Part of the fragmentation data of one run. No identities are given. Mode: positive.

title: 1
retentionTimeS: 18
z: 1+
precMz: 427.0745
peakList:
- [279.0386, 100.00]
- [243.0170, 83.25]
- [321.0491, 61.13]
- [201.0069, 52.10]
- [261.0282, 50.98]
- [158.9966, 50.49]
- [307.0320, 43.12]
- [219.0181, 40.16]
- [98.9753, 39.21]
- [297.0486, 38.79]
- [116.9858, 26.10]
- [143.0019, 23.00]
- [177.0075, 20.83]
- [298.0526, 12.88]
- [177.0331, 12.34]
- [161.0117, 11.33]
- [170.9964, 10.83]
- [189.0072, 9.63]

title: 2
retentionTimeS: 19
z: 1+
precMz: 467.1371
peakList:
- [257.0766, 100.00]
- [467.1356, 73.00]
- [211.0714, 13.44]
- [305.0847, 12.60]
- [154.0497, 10.86]
- [290.2591, 6.91]
- [134.0541, 6.52]

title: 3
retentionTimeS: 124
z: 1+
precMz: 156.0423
peakList:
- [156.0423, 100.00]
- [113.9638, 27.73]
- [72.9375, 21.02]
- [74.0967, 20.59]
- [131.9747, 15.88]
- [130.0630, 12.84]
- [90.9477, 11.48]
- [150.9691, 8.98]
- [132.9585, 8.78]
- [111.9846, 2.20]
- [115.9644, 1.73]
- [70.9582, 1.58]
- [102.9478, 1.30]
- [108.9589, 1.28]
- [84.0807, 1.20]

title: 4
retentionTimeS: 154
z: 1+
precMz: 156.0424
peakList:
- [156.0423, 100.00]
- [113.9639, 40.26]
- [72.9375, 32.93]
- [131.9743, 19.64]
- [74.0968, 17.54]
- [130.0631, 17.52]
- [90.9478, 15.17]
- [132.9587, 7.44]
- [150.9690, 6.88]
- [111.9843, 1.94]
- [115.9642, 1.94]
- [108.9584, 1.76]
- [70.9582, 1.67]
- [96.9685, 1.59]
- [114.9649, 1.59]
- [53.9396, 1.25]
- [114.9484, 1.25]
- [142.9672, 1.22]

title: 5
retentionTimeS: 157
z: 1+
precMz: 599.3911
peakList:
- [102.0914, 100.00]
- [599.3912, 12.88]
- [216.1240, 12.06]
- [298.1998, 9.17]
- [201.9321, 6.55]
- [123.1160, 6.52]
- [249.9097, 6.22]
- [326.0705, 5.93]
- [378.0089, 5.38]
- [145.8090, 5.11]
- [257.9205, 5.04]

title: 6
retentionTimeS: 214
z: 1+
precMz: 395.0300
peakList:
- [367.0381, 100.00]
- [385.0498, 93.16]
- [370.0261, 12.24]
- [386.0572, 8.31]
- [168.0721, 5.33]
- [85.0409, 5.06]

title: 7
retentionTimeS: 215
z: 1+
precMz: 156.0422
peakList:
- [156.0423, 100.00]
- [113.9638, 58.54]
- [72.9374, 53.91]
- [131.9744, 34.72]
- [90.9478, 20.68]
- [74.0967, 18.31]
- [130.0631, 11.27]
- [115.9639, 7.50]
- [132.9583, 2.94]
- [108.9583, 2.90]
- [133.9749, 2.40]
- [74.9378, 2.16]
- [73.0764, 1.96]
- [150.9695, 1.95]
- [114.9661, 1.91]
- [132.9758, 1.87]
- [96.9688, 1.73]
- [112.0521, 1.55]

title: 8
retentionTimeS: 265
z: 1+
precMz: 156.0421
peakList:
- [156.0422, 100.00]
- [113.9638, 96.68]
- [72.9374, 74.22]
- [131.9743, 57.67]
- [90.9477, 35.13]
- [115.9641, 24.13]
- [74.0967, 17.07]
- [133.9749, 11.29]
- [74.9379, 10.47]
- [130.0628, 7.73]
- [108.9583, 5.43]
- [114.9659, 2.79]
- [132.9762, 2.50]
- [132.9587, 2.38]
- [73.9378, 1.84]
- [92.9483, 1.58]
- [90.0265, 1.48]
- [63.0624, 1.33]

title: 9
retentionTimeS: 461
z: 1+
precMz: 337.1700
peakList:
- [189.0059, 100.00]
- [174.9902, 41.21]
- [185.0111, 27.93]
- [337.1685, 15.60]
- [199.0260, 12.41]
- [225.0430, 12.12]
- [170.9946, 11.03]
- [142.9998, 10.98]
- [239.0568, 10.67]
- [183.0321, 10.22]
- [131.0001, 9.74]
- [203.0231, 9.66]
- [201.0061, 9.30]
- [167.0373, 9.01]
- [335.1520, 8.20]
- [309.3843, 7.56]
- [157.0156, 7.54]
- [165.0219, 7.43]

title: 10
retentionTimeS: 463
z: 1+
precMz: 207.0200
peakList:
- [115.9642, 100.00]
- [133.9748, 37.99]
- [184.0016, 11.65]
- [116.9725, 6.16]
- [165.9911, 6.08]
- [156.9907, 4.10]
- [102.9564, 2.07]
- [142.9751, 1.77]
- [116.0528, 1.01]

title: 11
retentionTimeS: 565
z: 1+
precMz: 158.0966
peakList:
- [158.0967, 100.00]
- [90.9767, 29.42]
- [58.0657, 7.77]
- [117.9597, 4.26]
- [102.0915, 1.39]
- [135.9705, 1.34]
- [123.1173, 1.27]
- [76.9331, 1.25]
- [115.9639, 1.12]
- [135.9810, 0.79]
- [92.9481, 0.77]
- [94.9438, 0.77]
- [57.0340, 0.71]
- [74.9377, 0.71]
- [57.0702, 0.69]

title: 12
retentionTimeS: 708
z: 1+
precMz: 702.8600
peakList:
- [226.9516, 100.00]
- [90.9766, 58.64]
- [158.9640, 49.95]
- [184.0734, 16.70]
- [362.9257, 14.70]
- [625.9451, 4.49]
- [111.9633, 3.48]
- [124.8358, 3.26]
- [78.0079, 3.21]
- [65.9569, 3.13]

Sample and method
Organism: Mus musculus
MS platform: Q Exactive
Preparation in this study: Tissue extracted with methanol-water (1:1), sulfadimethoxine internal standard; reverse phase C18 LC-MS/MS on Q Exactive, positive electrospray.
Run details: material: gallbladder; extract: methanol-water (1:1); method: reverse phase C18, positive ESI, Q Exactive
Title: ABX 3D Mouse Plates 1-16
